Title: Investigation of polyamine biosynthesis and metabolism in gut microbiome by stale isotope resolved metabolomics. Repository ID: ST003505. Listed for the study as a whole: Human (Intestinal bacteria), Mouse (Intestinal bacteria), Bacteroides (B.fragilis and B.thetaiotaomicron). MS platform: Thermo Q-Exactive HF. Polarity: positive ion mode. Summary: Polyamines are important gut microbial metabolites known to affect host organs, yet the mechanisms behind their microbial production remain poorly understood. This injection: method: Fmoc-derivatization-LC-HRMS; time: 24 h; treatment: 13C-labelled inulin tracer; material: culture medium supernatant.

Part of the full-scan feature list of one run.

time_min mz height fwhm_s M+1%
9.10 80.050 1.5e6 5 -
9.10 102.128 1.7e6 4 -
9.10 198.185 6.4e5 8 -
9.10 193.101 5.1e5 6 -
9.11 80.050 1.2e6 1 -
9.11 383.160 1.0e6 5 -
9.11 186.185 5.7e5 7 -
9.11 227.127 5.0e5 5 8
9.11 83.086 5.4e5 5 -
9.12 376.058 8.1e5 6 -
9.12 131.165 7.9e5 32 -
9.12 360.084 7.1e5 4 -
9.12 88.113 1.7e6 4 -
9.12 124.087 5.5e5 16 -
9.14 139.112 1.4e6 2 -
9.15 95.086 5.6e5 17 -
9.15 79.055 1.6e6 8 -
9.16 89.060 2.7e6 3 -
9.17 88.113 1.7e6 4 -
9.18 124.087 5.5e5 2 -
9.18 81.070 1.9e6 9 -
9.18 130.165 1.4e6 7 10
9.18 131.156 9.3e5 3 -
9.18 130.167 7.0e5 2 -
9.18 83.086 5.9e5 10 -
9.19 139.112 1.4e6 17 -
9.20 241.085 5.8e5 6 -
9.20 114.091 2.9e6 4 -
9.20 89.060 2.4e6 1 7
9.20 130.154 2.1e6 17 -
9.20 130.163 1.9e6 3 -
9.20 116.053 1.6e6 5 -
9.20 124.087 5.1e5 2 -
9.21 136.021 1.7e6 2 -
9.22 81.070 1.9e6 6 -
9.22 80.050 1.4e6 4 -
9.22 88.076 5.6e5 46 -
9.23 89.060 2.5e6 5 -
9.24 102.128 1.8e6 5 -
9.24 302.269 1.3e6 11 21
9.24 91.039 1.5e6 4 -
9.24 79.055 1.4e6 2 -
9.24 224.128 5.8e5 29 -
9.24 209.153 4.9e5 13 21
9.26 116.053 1.6e6 4 10
9.27 79.055 1.5e6 5 -
9.27 80.050 1.4e6 2 -
9.27 102.092 6.5e5 16 -
9.27 227.200 7.3e5 8 -
9.28 114.091 2.8e6 1 -
9.28 111.117 1.4e6 2 -
9.29 115.039 6.7e5 10 -
9.30 163.039 6.3e5 10 -
9.31 111.117 2.1e6 1 -
9.31 88.113 1.8e6 10 -
9.31 136.021 1.7e6 5 -
9.31 130.118 6.6e5 5 -
9.33 81.070 2.0e6 4 -
9.33 104.050 1.6e6 3 -
9.34 89.060 2.4e6 4 -
9.34 102.128 1.8e6 6 -
9.34 114.091 2.7e6 6 -
9.35 199.169 2.2e6 7 15
9.35 118.065 1.3e6 16 -
9.35 357.278 1.2e6 6 23
9.36 136.021 1.7e6 3 -
9.36 124.087 5.5e5 8 -
9.36 114.091 2.7e6 1 -
9.36 87.081 6.5e5 19 -
9.37 80.050 1.4e6 5 8
9.38 130.164 2.0e6 92 -
9.38 115.112 9.2e5 17 -
9.38 130.119 6.9e5 3 12
9.38 114.091 2.9e6 2 -
9.38 81.070 1.9e6 8 -
9.38 116.053 1.7e6 4 -
9.38 91.039 1.4e6 7 -
9.38 131.156 9.8e5 11 -
9.39 130.154 2.0e6 3 -
9.39 130.199 6.9e5 5 -
9.39 376.191 5.3e5 5 19
9.40 111.117 1.9e6 3 -
9.42 359.165 1.5e6 5 14
9.43 302.268 2.9e6 6 18
9.43 102.128 2.3e6 1 -
9.43 88.113 2.1e6 1 6
9.43 116.053 1.4e6 7 -
9.43 100.076 5.3e5 2 -
9.43 99.513 5.1e5 7 -
9.44 89.060 1.9e6 2 -
9.46 130.155 2.4e6 11 -
9.46 91.039 1.2e6 2 -
9.48 114.092 2.7e6 6 -
9.48 89.060 2.3e6 6 -
9.48 88.113 1.7e6 3 -
9.48 136.021 1.5e6 8 -
9.48 139.112 1.3e6 2 -
9.48 130.120 5.6e5 1 -
9.49 80.050 1.4e6 3 -
9.49 130.200 5.1e5 3 -
9.51 85.065 5.3e5 19 -
9.52 124.087 2.5e6 2 8
9.52 174.128 5.9e5 7 -
9.52 130.119 5.3e5 2 -
9.52 188.107 5.4e5 7 -
9.53 209.153 7.5e5 7 -
9.54 80.050 9.5e5 3 -
9.54 131.156 7.1e5 6 -
9.54 130.199 4.9e5 2 -
9.55 136.021 1.2e6 5 -
9.55 114.091 2.0e6 7 -
9.55 89.060 1.5e6 1 -
9.55 116.053 1.1e6 5 -
9.55 373.303 6.8e5 7 -
9.56 102.128 1.3e6 1 -
9.57 81.070 1.3e6 6 -
9.58 89.060 1.5e6 2 -
9.58 104.050 8.9e5 2 -
9.59 130.199 5.1e5 5 -
9.61 101.060 2.8e6 3 -
9.61 81.070 1.0e6 5 -
9.62 89.060 1.6e6 5 -
9.63 139.112 1.0e6 12 -
9.63 101.060 2.8e6 1 -
9.65 114.092 1.7e6 3 -
9.65 104.050 1.1e6 2 8
9.65 79.055 7.8e5 7 -
9.65 130.119 4.9e5 3 -
9.67 136.021 1.2e6 9 -
9.67 80.050 9.6e5 7 -
9.67 131.156 7.4e5 8 -
9.67 130.200 5.7e5 2 -
9.67 102.128 1.5e6 7 9
9.67 130.165 1.2e6 1 -
9.67 79.055 8.0e5 3 -
9.68 88.112 1.4e6 1 -
9.70 88.113 1.3e6 2 -
9.70 130.154 1.7e6 6 -
9.70 81.070 1.1e6 3 -
9.70 116.053 1.0e6 10 -
9.70 130.166 6.2e5 2 -
9.70 373.303 6.0e5 2 -
9.70 130.120 4.9e5 4 11
9.72 101.060 2.7e6 5 -
9.75 88.113 1.3e6 4 -
9.75 130.155 1.1e6 3 -
9.75 81.070 9.9e5 2 -
9.75 80.050 9.6e5 4 -
9.76 114.092 1.4e6 1 -
9.76 101.060 2.7e6 2 -
9.76 79.055 7.5e5 5 -
9.79 130.199 5.2e5 6 11
9.79 130.119 5.0e5 2 -
9.81 89.060 1.7e6 2 -
9.81 88.113 1.2e6 2 -
9.81 81.070 1.2e6 4 -
9.81 136.021 1.1e6 1 -
9.81 116.053 1.1e6 4 7
9.81 114.092 1.8e6 7 -
9.81 102.128 1.5e6 2 -
9.81 79.055 7.8e5 2 -
9.82 130.199 5.2e5 3 -
9.83 101.060 2.9e6 5 -
9.83 104.050 1.0e6 3 8
9.83 91.039 9.2e5 13 -
9.84 139.112 8.6e5 4 -
9.84 102.128 1.4e6 2 -
9.84 136.021 1.1e6 3 -
9.84 200.201 6.3e5 7 15
9.85 130.154 1.5e6 8 -
9.85 116.053 9.8e5 2 -
9.85 131.156 7.7e5 4 -
9.85 171.138 7.6e5 7 15
9.85 130.120 5.9e5 3 -
9.87 89.060 1.5e6 5 -
9.87 136.021 1.1e6 3 -
9.87 101.096 7.7e5 12 10
9.87 104.050 7.3e5 3 -
9.89 272.128 9.3e5 2 20
9.89 507.227 6.2e5 4 36
9.89 81.070 1.1e6 8 -
9.89 80.050 9.8e5 8 7
9.89 428.446 9.1e5 11 34
9.89 373.303 6.8e5 5 -
9.89 85.065 6.1e5 13 -
9.90 102.128 1.7e6 3 -
9.90 88.113 1.7e6 5 -
9.90 124.087 1.2e6 2 8
9.92 89.060 1.3e6 1 -
9.92 136.021 1.0e6 1 -
9.94 136.021 1.1e6 4 -
9.96 91.039 8.5e5 2 -
9.98 88.113 1.5e6 6 -
9.98 80.050 9.6e5 6 -
9.99 101.060 2.5e6 5 -
9.99 114.091 1.7e6 7 -
9.99 89.060 1.5e6 5 -
9.99 102.128 1.4e6 5 -
9.99 139.112 9.8e5 12 -
9.99 79.055 6.7e5 2 -
